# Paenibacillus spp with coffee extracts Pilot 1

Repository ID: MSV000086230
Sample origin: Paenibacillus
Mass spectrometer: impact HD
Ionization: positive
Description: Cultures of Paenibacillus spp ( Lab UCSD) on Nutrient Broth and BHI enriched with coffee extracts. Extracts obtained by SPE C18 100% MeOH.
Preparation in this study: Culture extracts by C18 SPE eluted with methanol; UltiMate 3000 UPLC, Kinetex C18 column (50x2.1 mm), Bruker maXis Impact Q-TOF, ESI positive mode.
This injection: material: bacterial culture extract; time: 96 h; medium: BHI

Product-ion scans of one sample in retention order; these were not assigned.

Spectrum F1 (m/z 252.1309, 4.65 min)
• 209.072 = 1000
• 252.130 = 413
• 210.076 = 167
• 183.066 = 96
• 208.064 = 78
• 182.057 = 62
• 181.050 = 47
• 169.048 = 32
• 142.024 = 27
• 211.080 = 25
• 237.106 = 24
• 196.063 = 22
• 223.096 = 22

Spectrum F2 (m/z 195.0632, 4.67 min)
• 138.035 = 1000
• 110.035 = 300
• 195.063 = 270
• 123.009 = 229
• 83.019 = 110
• 109.003 = 64
• 139.036 = 62
• 107.023 = 44
• 154.044 = 32
• 151.093 = 28
• 98.021 = 23
• 135.060 = 21

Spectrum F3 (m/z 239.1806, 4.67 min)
• 98.937 = 1000
• 116.951 = 349
• 95.046 = 207
• 134.964 = 172
• 109.065 = 116
• 147.087 = 99
• 93.033 = 77
• 121.066 = 58
• 119.051 = 57
• 133.068 = 57
• 105.031 = 57
• 67.009 = 53
• 81.029 = 52
• 83.044 = 52
• 135.084 = 45
• 97.061 = 45
• 107.048 = 40
• 69.025 = 38
• 111.044 = 26

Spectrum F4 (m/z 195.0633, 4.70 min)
• 138.034 = 1000
• 195.063 = 239
• 110.035 = 231
• 123.009 = 159
• 83.019 = 92
• 139.037 = 66
• 107.024 = 42
• 154.044 = 42
• 151.093 = 37
• 109.004 = 34
• 98.021 = 32
• 69.001 = 26
• 124.078 = 21

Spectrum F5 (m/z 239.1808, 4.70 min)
• 98.937 = 1000
• 116.951 = 404
• 134.964 = 179
• 95.046 = 101
• 81.027 = 99
• 105.033 = 78
• 109.066 = 64
• 110.034 = 42
• 139.972 = 38
• 152.979 = 35
• 121.066 = 33
• 133.068 = 33
• 176.979 = 33
• 83.046 = 31
• 100.934 = 28
• 165.112 = 26

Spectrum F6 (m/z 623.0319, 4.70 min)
• 540.003 = 1000
• 623.031 = 923
• 477.985 = 396
• 558.015 = 329
• 393.961 = 252
• 475.988 = 242
• 455.981 = 216
• 331.941 = 149
• 413.969 = 127
• 415.964 = 123
• 541.006 = 98
• 351.949 = 93
• 457.979 = 63
• 289.928 = 60
• 290.913 = 56
• 353.945 = 52
• 287.932 = 51
• 291.924 = 48
• 333.936 = 47
• 329.945 = 45
• 125.958 = 43
• 269.919 = 42
• 373.954 = 39
• 247.915 = 38
• 395.958 = 35
• 274.917 = 34
• 478.981 = 34
• 352.934 = 34

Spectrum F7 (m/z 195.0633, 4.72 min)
• 138.034 = 1000
• 110.035 = 269
• 195.063 = 217
• 123.009 = 175
• 83.019 = 87
• 109.002 = 55
• 139.036 = 46
• 69.000 = 29
• 154.045 = 28
• 151.093 = 22
• 70.021 = 22
• 98.022 = 21

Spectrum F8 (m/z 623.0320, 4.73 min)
• 540.004 = 1000
• 623.032 = 961
• 477.983 = 427
• 558.014 = 363
• 393.962 = 256
• 475.989 = 254
• 455.981 = 221
• 413.969 = 170
• 415.964 = 163
• 331.942 = 134
• 541.006 = 108
• 351.949 = 77
• 289.927 = 73
• 457.978 = 70
• 290.914 = 58
• 269.920 = 57
• 373.955 = 55
• 291.923 = 54
• 353.945 = 49
• 333.939 = 48
• 329.946 = 47
• 352.933 = 43
• 478.982 = 42
• 309.937 = 41
• 287.934 = 39

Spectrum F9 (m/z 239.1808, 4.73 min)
• 98.937 = 1000
• 116.951 = 374
• 134.964 = 156
• 95.046 = 63
• 81.028 = 46
• 194.993 = 37
• 105.032 = 29
• 110.035 = 29

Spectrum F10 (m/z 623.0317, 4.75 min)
• 540.003 = 1000
• 623.032 = 916
• 477.984 = 389
• 558.014 = 366
• 393.962 = 257
• 475.987 = 251
• 455.981 = 210
• 413.969 = 184
• 415.965 = 177
• 331.941 = 146
• 541.007 = 96
• 351.949 = 91
• 289.929 = 81
• 457.977 = 71
• 291.922 = 58
• 287.931 = 58
• 353.945 = 55
• 395.957 = 54
• 329.945 = 52
• 333.937 = 52
• 373.953 = 48
• 125.957 = 46
• 478.983 = 45
• 269.920 = 42
• 559.018 = 41
• 290.910 = 41
• 274.914 = 41
• 309.937 = 40
• 352.934 = 38
• 245.918 = 36
• 391.964 = 36
• 311.934 = 35
• 371.960 = 35

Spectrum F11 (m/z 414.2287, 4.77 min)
• 414.229 = 1000
• 396.217 = 347
• 119.052 = 104
• 329.187 = 104
• 397.226 = 97
• 182.925 = 81
• 311.175 = 71
• 104.955 = 64
• 347.199 = 58
• 329.157 = 54
• 331.163 = 48
• 293.167 = 43
• 133.031 = 35
• 98.938 = 34

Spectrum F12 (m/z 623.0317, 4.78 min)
• 540.003 = 1000
• 623.031 = 888
• 477.984 = 387
• 558.016 = 301
• 475.988 = 255
• 455.981 = 223
• 393.962 = 221
• 413.970 = 168
• 331.941 = 138
• 415.965 = 130
• 541.007 = 116
• 351.950 = 112
• 289.928 = 84
• 457.978 = 73
• 353.946 = 53
• 287.931 = 52
• 291.923 = 51
• 329.945 = 50
• 125.958 = 49
• 333.937 = 49
• 395.958 = 49
• 373.955 = 44
• 269.922 = 44
• 478.981 = 43
• 290.912 = 43
• 391.966 = 42
• 311.933 = 41
• 352.933 = 39
• 371.957 = 38
• 274.916 = 36
• 349.953 = 35
• 416.951 = 33
• 247.914 = 33
• 309.938 = 33
• 248.961 = 32
• 204.952 = 32

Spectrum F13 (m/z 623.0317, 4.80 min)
• 540.003 = 1000
• 623.031 = 811
• 477.984 = 370
• 558.014 = 302
• 393.961 = 241
• 455.982 = 232
• 475.988 = 225
• 413.968 = 152
• 415.964 = 138
• 331.941 = 121
• 541.007 = 94
• 351.948 = 80
• 289.927 = 76
• 457.977 = 66
• 395.956 = 54
• 290.910 = 54
• 287.931 = 53
• 333.937 = 53
• 269.921 = 51
• 353.944 = 51
• 373.953 = 51
• 291.924 = 49
• 125.958 = 45
• 329.946 = 45
• 245.918 = 42
• 309.937 = 40
• 559.017 = 39
• 274.915 = 35
• 478.982 = 35
• 391.966 = 35
• 267.923 = 34
• 349.951 = 32
• 311.933 = 32
• 248.961 = 32

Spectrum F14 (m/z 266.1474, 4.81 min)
• 223.089 = 1000
• 266.147 = 304
• 224.095 = 104
• 222.080 = 36
• 195.067 = 31
• 183.065 = 31
• 142.021 = 30
• 104.955 = 30

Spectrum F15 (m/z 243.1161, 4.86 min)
• 98.937 = 1000
• 116.951 = 407
• 134.964 = 254
• 120.045 = 180
• 152.979 = 97
• 154.045 = 92
• 124.053 = 72
• 103.018 = 59
• 121.042 = 41
• 102.930 = 30
• 70.019 = 29

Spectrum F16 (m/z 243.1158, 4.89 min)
• 98.937 = 1000
• 116.950 = 310
• 134.963 = 280
• 154.045 = 216
• 120.048 = 97
• 98.022 = 89
• 243.114 = 83
• 152.976 = 73
• 102.932 = 68
• 139.971 = 56
• 103.015 = 47
• 148.049 = 44
• 150.085 = 40
• 129.042 = 39
• 241.149 = 39
• 124.052 = 38

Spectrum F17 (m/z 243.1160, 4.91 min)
• 98.937 = 1000
• 116.951 = 493
• 134.963 = 281
• 154.045 = 152
• 120.045 = 137
• 152.977 = 107
• 98.020 = 52
• 91.017 = 48
• 176.978 = 47
• 70.020 = 41
• 121.041 = 39
• 160.997 = 39

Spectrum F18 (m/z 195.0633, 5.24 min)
• 138.034 = 1000
• 110.035 = 323
• 195.062 = 249
• 123.009 = 182
• 83.019 = 98
• 109.004 = 70
• 139.037 = 44
• 98.022 = 37
• 154.045 = 32
• 69.000 = 28
• 70.022 = 21

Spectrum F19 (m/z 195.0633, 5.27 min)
• 138.035 = 1000
• 110.035 = 250
• 195.062 = 237
• 123.009 = 198
• 83.019 = 113
• 139.038 = 58
• 109.003 = 46
• 111.019 = 29
• 154.043 = 24
• 98.022 = 24
• 70.021 = 23

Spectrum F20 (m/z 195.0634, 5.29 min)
• 138.034 = 1000
• 110.035 = 235
• 123.009 = 212
• 195.063 = 198
• 83.019 = 78
• 109.003 = 62
• 139.037 = 55
• 69.000 = 29
• 98.022 = 25
• 111.037 = 23

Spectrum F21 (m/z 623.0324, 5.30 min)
• 540.003 = 1000
• 623.033 = 922
• 477.984 = 369
• 558.015 = 329
• 393.961 = 259
• 475.988 = 241
• 455.981 = 219
• 413.969 = 159
• 415.964 = 141
• 331.941 = 125
• 541.006 = 110
• 351.948 = 103
• 289.926 = 76
• 457.977 = 72
• 269.919 = 57
• 290.912 = 53
• 353.945 = 52
• 329.945 = 52
• 373.956 = 47
• 291.921 = 44
• 391.966 = 40
• 287.934 = 38
• 371.955 = 37
• 354.927 = 37
• 125.958 = 36
• 411.969 = 36
• 349.953 = 36
• 274.916 = 35
• 248.962 = 34
• 267.924 = 34
• 352.935 = 34

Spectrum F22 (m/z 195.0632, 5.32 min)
• 138.034 = 1000
• 110.035 = 257
• 195.063 = 229
• 123.009 = 142
• 83.020 = 61
• 109.004 = 48
• 139.036 = 42
• 98.022 = 28
• 154.044 = 27
• 111.022 = 23
• 70.022 = 21

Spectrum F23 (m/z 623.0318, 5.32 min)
• 540.003 = 1000
• 623.032 = 856
• 477.984 = 392
• 558.014 = 302
• 475.987 = 231
• 393.961 = 226
• 455.982 = 188
• 413.970 = 133
• 415.965 = 124
• 331.941 = 122
• 541.005 = 102
• 351.950 = 100
• 457.979 = 77
• 269.919 = 56
• 289.928 = 49
• 290.912 = 45
• 291.921 = 45
• 287.934 = 44
• 478.983 = 44
• 559.018 = 43
• 333.939 = 42
• 353.945 = 41
• 247.915 = 41
• 395.957 = 40
• 329.945 = 38
• 373.955 = 35
• 311.935 = 34
• 274.917 = 34

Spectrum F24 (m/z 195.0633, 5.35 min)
• 138.035 = 1000
• 110.035 = 304
• 195.064 = 210
• 123.009 = 189
• 83.019 = 81
• 109.003 = 62
• 139.038 = 58
• 154.043 = 40
• 68.999 = 27
• 98.021 = 26
• 70.020 = 23

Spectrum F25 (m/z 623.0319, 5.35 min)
• 540.004 = 1000
• 623.031 = 924
• 477.984 = 339
• 558.016 = 334
• 393.962 = 231
• 475.989 = 227
• 455.982 = 195
• 413.968 = 148
• 415.966 = 132
• 331.942 = 103
• 351.950 = 102
• 541.006 = 98
• 289.927 = 76
• 290.913 = 54
• 353.944 = 52
• 287.933 = 50
• 291.923 = 49
• 457.977 = 48
• 478.981 = 44
• 352.933 = 43
• 333.935 = 43
• 269.920 = 42
• 274.915 = 42
• 329.944 = 41
• 395.957 = 40
• 373.955 = 39
• 125.958 = 37
• 311.933 = 35
• 602.021 = 35

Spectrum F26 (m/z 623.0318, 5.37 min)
• 540.003 = 1000
• 623.032 = 793
• 477.983 = 367
• 558.015 = 320
• 393.961 = 268
• 475.989 = 256
• 455.982 = 214
• 413.969 = 165
• 415.965 = 164
• 331.941 = 143
• 541.005 = 107
• 351.949 = 106
• 269.921 = 69
• 457.977 = 68
• 287.931 = 61
• 289.928 = 61
• 395.957 = 55
• 329.944 = 54
• 333.935 = 51
• 311.933 = 51
• 290.911 = 50
• 291.922 = 49
• 245.917 = 43
• 373.953 = 42
• 559.021 = 42
• 349.952 = 42
• 391.966 = 41
• 292.907 = 39
• 353.946 = 39
• 478.986 = 35
• 125.959 = 33

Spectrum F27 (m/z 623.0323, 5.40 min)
• 540.003 = 1000
• 623.031 = 867
• 477.984 = 381
• 558.014 = 349
• 393.961 = 319
• 475.988 = 218
• 455.982 = 203
• 413.969 = 197
• 415.965 = 149
• 331.941 = 148
• 351.949 = 111
• 541.004 = 98
• 289.927 = 92
• 353.943 = 63
• 287.932 = 57
• 290.912 = 56
• 269.919 = 55
• 125.958 = 53
• 333.939 = 53
• 457.977 = 52
• 395.958 = 42
• 352.936 = 42
• 274.917 = 42
• 291.923 = 42
• 373.956 = 41
• 329.947 = 41
• 167.974 = 39
• 391.966 = 39
• 267.925 = 37
• 349.951 = 37
• 478.984 = 36
• 311.934 = 33

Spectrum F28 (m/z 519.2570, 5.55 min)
• 519.258 = 1000
• 517.368 = 112
• 186.970 = 29
• 128.920 = 22

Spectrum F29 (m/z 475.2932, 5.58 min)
• 251.028 = 1000
• 307.096 = 908
• 363.162 = 562
• 473.342 = 193
• 308.100 = 178
• 364.163 = 155
• 252.032 = 145
• 228.963 = 87
• 104.956 = 64
• 172.952 = 63
• 419.233 = 49
• 269.042 = 40
• 325.105 = 38
• 254.964 = 36
• 186.968 = 32

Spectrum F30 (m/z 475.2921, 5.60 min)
• 251.029 = 1000
• 307.095 = 751
• 363.159 = 536
• 364.165 = 148
• 252.031 = 138
• 308.101 = 76
• 128.920 = 45
• 104.955 = 45
• 419.230 = 39
• 228.965 = 36
• 473.341 = 35
• 90.938 = 29
• 309.101 = 22
• 172.950 = 22
• 186.969 = 21

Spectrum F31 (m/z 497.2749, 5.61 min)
• 497.275 = 1000
• 441.212 = 237
• 104.957 = 211
• 186.971 = 168
• 442.216 = 96
• 268.984 = 89
• 309.101 = 57
• 385.149 = 56
• 172.952 = 51
• 264.941 = 49

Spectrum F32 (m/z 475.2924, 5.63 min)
• 251.028 = 1000
• 307.095 = 840
• 363.161 = 617
• 308.099 = 171
• 252.031 = 148
• 364.162 = 138
• 104.955 = 38
• 186.969 = 32
• 228.963 = 29
• 325.101 = 26
• 269.042 = 23
• 419.224 = 21
• 147.086 = 21

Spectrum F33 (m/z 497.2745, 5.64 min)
• 497.274 = 1000
• 441.210 = 428
• 442.215 = 122
• 186.970 = 101
• 104.954 = 81
• 309.109 = 41
• 182.921 = 34
• 385.144 = 34
• 264.940 = 28
• 195.067 = 27

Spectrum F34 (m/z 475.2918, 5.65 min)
• 251.028 = 1000
• 307.095 = 796
• 363.161 = 615
• 308.098 = 155
• 364.164 = 133
• 252.032 = 122
• 172.953 = 41
• 104.955 = 39
• 147.083 = 28
• 186.970 = 28
• 309.094 = 27
• 365.172 = 27
• 419.225 = 25
• 269.037 = 25

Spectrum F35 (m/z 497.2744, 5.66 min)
• 497.277 = 1000
• 441.210 = 528
• 186.968 = 220
• 104.956 = 199
• 442.212 = 127
• 268.977 = 96
• 385.144 = 70
• 264.934 = 65
• 172.952 = 45
• 195.063 = 39

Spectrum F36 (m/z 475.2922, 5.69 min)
• 251.028 = 1000
• 307.096 = 954
• 363.160 = 679
• 364.166 = 157
• 252.031 = 147
• 308.099 = 134
• 104.956 = 75
• 269.038 = 50
• 419.228 = 47
• 128.920 = 32
• 228.961 = 30
• 172.951 = 27
• 365.171 = 27
• 186.972 = 26
• 325.110 = 25
• 64.933 = 21
• 174.988 = 20

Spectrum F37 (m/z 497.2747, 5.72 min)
• 497.274 = 1000
• 441.212 = 368
• 186.971 = 172
• 104.955 = 106
• 442.215 = 89
• 268.980 = 70
• 64.933 = 44

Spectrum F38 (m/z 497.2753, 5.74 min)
• 497.273 = 1000
• 104.956 = 375
• 441.210 = 362
• 186.970 = 267
• 442.210 = 131
• 172.952 = 68
• 181.055 = 52
• 209.925 = 49

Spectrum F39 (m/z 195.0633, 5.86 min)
• 138.035 = 1000
• 110.035 = 232
• 195.064 = 208
• 123.008 = 187
• 83.018 = 107
• 109.004 = 54
• 139.037 = 40
• 154.045 = 35
• 111.020 = 34
• 70.021 = 31
• 69.000 = 30
• 98.022 = 25

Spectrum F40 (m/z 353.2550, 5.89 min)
• 104.955 = 1000
• 186.970 = 344
• 353.255 = 104
• 268.981 = 55
